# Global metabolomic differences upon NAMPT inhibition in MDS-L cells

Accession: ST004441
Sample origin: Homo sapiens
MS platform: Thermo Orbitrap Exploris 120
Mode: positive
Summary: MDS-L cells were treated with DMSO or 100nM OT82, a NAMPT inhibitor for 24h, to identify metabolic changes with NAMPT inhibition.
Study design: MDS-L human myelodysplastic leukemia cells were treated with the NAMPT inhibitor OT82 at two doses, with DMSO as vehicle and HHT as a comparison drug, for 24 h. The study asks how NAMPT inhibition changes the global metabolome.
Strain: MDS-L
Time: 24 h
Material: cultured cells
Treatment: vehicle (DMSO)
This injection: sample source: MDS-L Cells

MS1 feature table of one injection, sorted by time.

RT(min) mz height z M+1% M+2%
2.31 455.160 1.1e5 - - -
2.31 450.204 9.6e4 - - -
2.31 433.178 9.1e4 - - -
2.31 558.422 5.5e4 - - -
2.31 423.157 5.3e4 - - -
2.31 178.068 4.0e4 - - -
2.31 457.157 4.0e4 - - -
2.31 398.363 3.9e4 - - -
2.31 333.204 3.6e4 - - -
2.31 99.055 3.1e5 - - -
2.31 284.331 3.0e5 1 24 -
2.31 123.079 8.7e4 - - -
2.31 514.395 6.6e4 - - -
2.31 421.199 5.3e4 - - -
2.31 737.503 4.8e4 1 45 -
2.31 385.201 4.0e4 - - -
2.31 297.242 3.8e4 - - -
2.31 101.035 3.7e4 - - -
2.31 519.351 3.4e4 - - -
2.31 617.933 2.8e4 2 70 -
2.32 470.369 8.2e4 - - -
2.32 319.224 6.6e4 - - -
2.32 342.300 4.9e4 - - -
2.32 299.110 3.3e4 - - -
2.32 414.228 3.5e5 1 24 -
2.32 419.183 3.4e5 1 24 -
2.32 397.201 1.3e5 1 25 -
2.32 440.243 5.2e4 - - -
2.32 475.324 4.1e4 - - -
2.33 358.368 1.2e5 1 24 -
2.33 685.436 9.8e4 - - -
2.33 431.298 6.4e4 1 27 -
2.33 426.343 6.4e4 - - -
2.33 271.227 3.5e4 - - -
2.33 209.154 1.4e5 1 13 -
2.33 387.272 1.0e5 1 17 -
2.33 382.316 4.7e4 - - -
2.33 484.385 3.0e4 - - -
2.34 414.240 5.2e4 - - -
2.34 338.290 4.5e4 - - -
2.34 243.136 3.5e4 - - -
2.34 342.337 1.6e5 1 23 -
2.34 343.246 1.4e5 1 17 -
2.34 322.295 5.8e4 - - -
2.34 391.165 5.2e4 - - -
2.34 294.264 4.2e4 - - -
2.34 473.818 3.9e4 2 70 -
2.34 366.321 3.1e4 - - -
2.34 471.340 2.9e4 - - -
2.34 299.219 1.7e5 1 18 -
2.34 384.230 1.1e5 1 19 -
2.34 289.154 1.0e5 - - -
2.34 241.177 7.7e4 - - -
2.34 451.805 6.8e4 2 34 -
2.34 277.237 5.0e4 - - -
2.34 361.154 4.5e4 - - -
2.34 322.238 4.0e4 - - -
2.34 339.172 2.9e4 - - -
2.35 267.172 2.7e5 1 15 -
2.35 312.230 1.0e5 - - -
2.35 235.169 5.6e4 - - -
2.35 219.195 4.6e4 - - -
2.35 449.327 4.1e4 2 67 -
2.35 708.512 2.0e5 1 50 -
2.35 427.314 6.0e4 - - -
2.35 359.299 4.5e4 - - -
2.35 408.362 4.4e4 1 41 -
2.35 698.359 3.5e4 - - -
2.35 593.443 2.9e4 - - -
2.36 159.969 6.1e4 - - -
2.36 429.792 5.2e4 2 72 -
2.36 204.138 3.2e4 - - -
2.36 570.239 3.1e4 - - -
2.36 397.201 4.5e4 - - -
2.36 407.779 4.0e4 - - -
2.36 410.256 3.2e4 - - -
2.37 358.295 2.7e5 - - -
2.37 330.264 2.2e5 1 21 -
2.37 368.352 1.9e5 - - -
2.37 388.212 1.6e5 - - -
2.37 217.105 7.3e4 - - -
2.37 313.238 6.9e4 - - -
2.37 163.075 4.0e4 - - -
2.37 499.905 3.3e4 - - -
2.37 162.104 2.9e4 - - -
2.37 440.421 3.0e5 1 37 -
2.37 309.326 1.8e5 1 23 -
2.37 198.185 9.2e4 - - -
2.37 343.155 3.6e4 - - -
2.38 351.193 3.5e4 - - -
2.38 445.256 9.7e4 - - -
2.38 459.356 8.5e4 - - -
2.38 704.516 6.6e4 - - -
2.38 660.490 6.5e4 - - -
2.38 665.446 4.0e4 - - -
2.38 128.143 2.8e4 - - -
2.38 437.374 2.8e4 - - -
2.38 383.204 9.3e4 - - -
2.39 444.309 2.5e5 - - -
2.39 306.264 5.0e4 - - -
